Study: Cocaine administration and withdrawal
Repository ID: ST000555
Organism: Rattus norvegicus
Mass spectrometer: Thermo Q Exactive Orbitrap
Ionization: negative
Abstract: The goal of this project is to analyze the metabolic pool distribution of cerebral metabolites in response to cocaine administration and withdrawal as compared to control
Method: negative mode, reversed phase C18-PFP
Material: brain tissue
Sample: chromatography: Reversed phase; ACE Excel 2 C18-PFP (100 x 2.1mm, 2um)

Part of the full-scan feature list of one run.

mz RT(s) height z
975.5 350 6.6e3 -
670.5 350 6.1e3 -
227.2 350 5.3e4 1
656.7 350 2.9e4 -
903.0 350 2.0e4 -
379.3 350 2.0e4 -
115.0 350 1.8e4 -
793.0 350 1.8e4 -
879.8 350 1.6e4 -
734.6 350 1.5e4 -
199.2 350 1.4e4 -
466.4 350 1.2e4 -
95.0 350 1.2e4 -
443.4 350 1.2e4 -
859.4 350 1.1e4 -
878.7 350 1.1e4 -
956.0 350 9.8e3 -
939.2 350 8.6e3 -
677.3 350 8.2e3 -
802.2 350 8.1e3 -
999.1 350 8.0e3 -
953.9 350 7.8e3 -
135.0 350 7.5e3 -
952.5 350 7.3e3 -
695.0 350 6.3e3 -
363.4 350 6.0e3 -
568.1 351 4.2e4 -
370.6 351 4.1e4 -
371.2 351 3.4e4 -
392.7 351 3.0e4 -
659.1 351 2.7e4 -
639.2 351 2.5e4 -
381.4 351 2.1e4 -
369.2 351 2.1e4 -
811.6 351 1.7e4 -
806.1 351 1.5e4 -
143.1 351 1.3e4 -
845.6 351 1.2e4 -
412.4 351 1.1e4 -
380.5 351 1.0e4 -
767.5 351 9.8e3 -
782.4 351 9.3e3 -
247.2 351 8.6e3 -
614.5 351 7.9e3 -
754.6 351 6.5e3 -
597.8 351 6.5e3 -
979.6 351 6.4e3 -
842.2 351 4.0e4 -
788.5 351 3.8e4 -
898.5 351 1.4e4 -
917.7 351 1.2e4 -
949.1 351 1.1e4 -
696.9 351 9.3e3 -
540.6 351 8.5e3 -
530.3 351 8.3e3 -
515.4 351 8.3e3 -
794.4 351 8.1e3 -
850.5 351 7.1e3 -
994.2 351 6.8e3 -
904.6 352 2.8e4 1
660.8 352 2.6e4 -
864.3 352 1.7e4 1
448.5 352 1.3e4 -
507.6 352 9.6e3 -
449.3 352 9.3e3 -
249.2 352 8.6e3 -
825.3 352 6.8e3 -
698.3 352 6.7e3 -
944.9 352 6.3e3 -
583.9 352 1.4e4 -
864.7 352 1.4e4 -
965.5 352 1.2e4 -
969.0 352 9.9e3 -
783.3 352 9.7e3 -
553.0 352 6.6e3 -
704.6 352 5.7e3 -
914.4 352 2.5e4 1
820.2 352 2.3e4 -
893.0 352 2.2e4 -
889.3 352 1.7e4 -
806.5 352 1.5e4 -
475.2 352 1.2e4 -
993.0 352 9.3e3 -
883.6 352 8.6e3 -
715.4 352 8.6e3 -
814.0 352 8.3e3 -
738.7 352 7.9e3 -
619.0 352 7.7e3 -
138.1 352 7.4e3 -
342.4 352 6.2e3 -
889.8 353 2.5e4 -
555.7 353 2.0e4 -
473.5 353 1.9e4 -
929.5 353 1.5e4 -
474.4 353 1.4e4 -
632.7 353 1.3e4 -
855.0 353 1.3e4 -
765.6 353 1.3e4 -
778.1 353 1.1e4 -
795.0 353 1.1e4 -
752.7 353 9.9e3 -
356.9 353 4.8e4 1
890.8 353 3.1e4 -
903.5 353 2.7e4 -
848.5 353 1.2e4 -
901.0 353 1.2e4 -
867.7 353 1.2e4 -
929.8 353 1.1e4 -
870.0 353 1.1e4 -
669.6 353 9.7e3 -
943.7 353 9.6e3 -
979.9 353 8.9e3 -
756.8 353 8.6e3 -
843.2 353 2.3e4 1
804.8 353 1.5e4 -
608.0 353 1.4e4 -
821.1 353 1.3e4 -
798.7 353 8.3e3 -
974.2 353 7.8e3 -
585.2 353 7.2e3 -
813.4 353 7.0e3 -
747.5 354 5.3e4 -
930.3 354 3.0e4 1
492.4 354 2.9e4 1
916.0 354 2.6e4 1
265.2 354 1.9e4 -
937.2 354 1.9e4 -
938.4 354 1.9e4 1
883.3 354 1.7e4 -
673.4 354 1.6e4 -
387.2 354 1.5e4 -
927.0 354 1.5e4 1
888.7 354 1.5e4 -
529.5 354 1.3e4 -
85.0 354 1.2e4 -
591.5 354 1.1e4 -
949.4 354 1.0e4 -
764.1 354 9.7e3 -
525.5 354 9.0e3 -
986.9 354 8.4e3 -
553.5 354 8.1e3 -
953.4 354 7.4e3 -
441.5 354 6.3e3 -
766.4 354 5.9e3 -
606.1 354 4.5e4 1
891.9 354 4.2e4 -
620.0 354 3.7e4 1
924.0 354 2.4e4 -
877.9 354 1.8e4 -
847.3 354 1.7e4 -
619.3 354 1.6e4 -
683.0 354 1.6e4 -
323.4 354 1.5e4 -
630.5 354 1.5e4 -
590.4 354 1.3e4 -
853.4 354 1.3e4 -
758.3 354 1.2e4 -
498.7 354 1.1e4 -
944.1 354 1.1e4 -
963.4 354 8.4e3 -
348.5 354 6.8e3 -
201.2 354 6.0e3 -
221.1 354 5.8e3 -
322.4 355 3.1e4 -
657.7 355 2.9e4 -
686.9 355 2.5e4 -
633.3 355 2.4e4 -
648.1 355 2.2e4 -
730.5 355 2.0e4 -
655.3 355 1.6e4 -
935.2 355 1.5e4 -
684.7 355 1.1e4 -
466.5 355 9.1e3 -
462.4 355 3.1e4 1
603.6 355 2.1e4 -
913.6 355 1.7e4 -
679.8 355 1.2e4 -
732.6 355 1.2e4 1
835.8 355 1.0e4 -
690.5 355 8.9e3 -
711.7 355 8.6e3 -
973.3 355 8.5e3 -
910.2 355 6.9e3 -
797.8 355 6.5e3 -
665.8 356 3.7e4 -
400.1 356 3.1e4 -
299.3 356 2.7e4 -
687.9 356 2.5e4 1
376.1 356 2.5e4 -
603.9 356 2.2e4 -
685.9 356 1.8e4 -
905.9 356 1.8e4 -
185.0 356 1.5e4 -
703.3 356 1.4e4 -
668.5 356 1.1e4 -
955.3 356 1.0e4 -
921.8 356 9.0e3 -
624.3 356 7.1e3 -
361.3 356 6.6e3 -
814.6 356 6.0e3 -
658.6 356 2.3e4 -
656.3 356 1.5e4 -
923.1 356 1.2e4 -
449.5 356 1.1e4 -
655.0 356 9.5e3 -
885.3 356 9.3e3 -
457.1 356 7.9e3 -
474.8 356 6.3e3 -
663.1 356 4.9e4 -
862.8 356 3.4e4 -
278.5 356 2.7e4 -
435.3 356 2.3e4 1
501.2 356 1.7e4 -
793.6 356 1.7e4 -
637.8 356 1.4e4 -
714.9 356 1.2e4 -
957.4 356 1.1e4 -
991.3 356 9.5e3 -
615.7 356 8.9e3 -
641.3 356 8.4e3 -
464.4 356 7.8e3 -
751.3 356 5.8e3 -
989.0 357 2.7e4 -
500.1 357 2.3e4 -
639.1 357 2.0e4 -
708.8 357 1.0e4 -
508.5 357 9.7e3 -
357.4 357 8.5e3 -
514.7 357 7.7e3 -
895.5 357 7.5e3 -
529.1 357 7.4e3 -
549.6 357 7.1e3 -
241.3 357 5.2e4 1
577.9 357 5.1e4 1
540.5 357 2.5e4 1
530.2 357 2.5e4 -
538.6 357 2.4e4 -
592.7 357 1.8e4 -
297.3 357 1.7e4 -
486.1 357 1.6e4 -
767.9 357 1.6e4 -
882.9 357 1.5e4 -
431.0 357 1.4e4 -
745.6 357 1.2e4 -
621.5 357 8.1e3 -
782.0 357 6.7e3 -
485.3 357 6.2e3 -
432.4 358 4.5e4 -
661.7 358 4.1e4 -
863.6 358 2.8e4 1
627.4 358 2.2e4 -
632.7 358 2.0e4 -
550.6 358 1.6e4 1
926.4 358 1.5e4 -
928.3 358 1.4e4 -
741.8 358 1.4e4 -
429.2 358 1.4e4 -
492.8 358 1.3e4 -
879.5 358 1.1e4 1
613.5 358 1.1e4 -
947.5 358 1.0e4 -
642.5 358 8.9e3 -
958.6 358 8.6e3 -
575.6 358 7.7e3 -
430.3 358 7.7e3 -
358.5 358 7.6e3 -
994.0 358 7.3e3 -
137.1 358 6.3e3 -
155.0 358 6.2e3 -
698.8 358 6.1e3 -
804.2 358 2.7e4 -
542.1 358 1.6e4 -
925.4 358 1.4e4 -
731.6 358 1.3e4 -
987.4 358 1.3e4 -
699.7 358 1.3e4 -
620.3 358 1.1e4 -
857.3 358 1.0e4 -
785.0 358 8.9e3 -
523.4 358 8.0e3 -
513.3 358 7.7e3 -
918.2 358 7.0e3 -
922.4 358 6.9e3 -
610.7 358 6.8e3 -
711.1 358 5.9e3 -
524.5 358 5.8e3 -
744.5 358 1.9e4 -
870.7 358 1.1e4 -
927.7 358 1.1e4 -
721.8 358 9.2e3 -
827.7 358 9.2e3 -
494.4 358 8.5e3 -
720.9 358 6.5e3 -
871.5 359 2.0e4 -
990.7 359 1.6e4 -
839.8 359 1.4e4 -
676.7 359 1.4e4 -
101.0 359 1.3e4 -
897.1 359 1.3e4 -
919.4 359 1.1e4 -
702.8 359 6.8e3 -
798.5 359 6.6e3 -
484.5 359 6.5e3 -
976.1 359 3.9e4 -
891.4 359 3.8e4 1
407.4 359 3.3e4 -
850.6 359 3.2e4 1
826.1 359 3.1e4 -
687.5 359 2.5e4 -
730.7 359 2.4e4 -
977.6 359 2.3e4 -
606.2 359 2.2e4 -
677.6 359 1.9e4 -
682.4 359 1.8e4 -
782.5 359 1.8e4 -
876.6 359 1.7e4 -
389.3 359 1.5e4 -
203.2 359 1.3e4 -
932.3 359 1.3e4 -
619.5 359 1.2e4 -
205.2 359 1.1e4 -
972.4 359 1.1e4 -
522.4 359 1.0e4 -
515.9 359 1.0e4 -
189.1 359 9.9e3 -
531.3 359 9.8e3 -
969.7 359 9.8e3 -
845.6 359 9.5e3 -
243.1 359 9.3e3 -
496.4 359 9.1e3 -
135.0 359 8.3e3 -
705.4 359 8.1e3 -
426.3 359 7.9e3 -
207.2 359 7.4e3 -
690.7 359 6.6e3 -
525.6 359 6.6e3 -
273.3 359 4.4e4 1
831.2 359 4.3e4 -
335.2 359 4.2e4 -
325.3 359 4.1e4 -
406.5 359 4.0e4 -
756.1 359 4.0e4 1
374.2 359 3.3e4 -
905.0 359 2.4e4 -
995.2 359 2.2e4 -
834.5 359 2.1e4 -
113.0 359 2.1e4 -
901.9 359 2.0e4 -
171.2 359 2.0e4 -
673.6 359 1.9e4 -
868.3 359 1.8e4 -
448.5 359 1.8e4 -
792.5 359 1.7e4 -
866.2 359 1.7e4 -
475.5 359 1.5e4 -
414.4 359 1.4e4 -
997.2 359 1.3e4 -
437.4 359 1.3e4 -
500.4 359 1.2e4 -
183.2 359 1.2e4 -
911.7 359 1.1e4 -
651.5 359 1.0e4 -
672.9 359 9.8e3 -
455.1 359 9.5e3 -
195.1 359 8.1e3 -
975.1 359 7.8e3 -
967.7 359 6.7e3 -
349.6 359 6.2e3 -
441.4 359 5.6e3 -
375.3 360 4.4e4 -
979.2 360 4.2e4 1
709.0 360 3.8e4 -
846.3 360 2.8e4 -
726.4 360 2.4e4 1
929.7 360 2.3e4 -
953.3 360 2.3e4 -
184.1 360 1.9e4 -
691.0 360 1.6e4 -
173.0 360 1.6e4 -
295.2 360 1.4e4 -
221.2 360 1.4e4 -
536.6 360 1.2e4 -
824.2 360 1.2e4 -
896.2 360 1.1e4 -
993.1 360 1.1e4 1
848.2 360 1.1e4 -
259.3 360 9.4e3 -
697.6 360 8.5e3 -
836.6 360 7.9e3 -
662.8 360 4.6e4 -
890.8 360 2.3e4 -
878.3 360 1.9e4 -
827.0 360 1.6e4 -
968.8 360 1.6e4 -
373.4 360 1.5e4 -
261.3 360 1.5e4 -
590.7 360 1.4e4 -
817.6 360 1.3e4 -
681.5 360 1.3e4 -
897.5 360 1.2e4 -
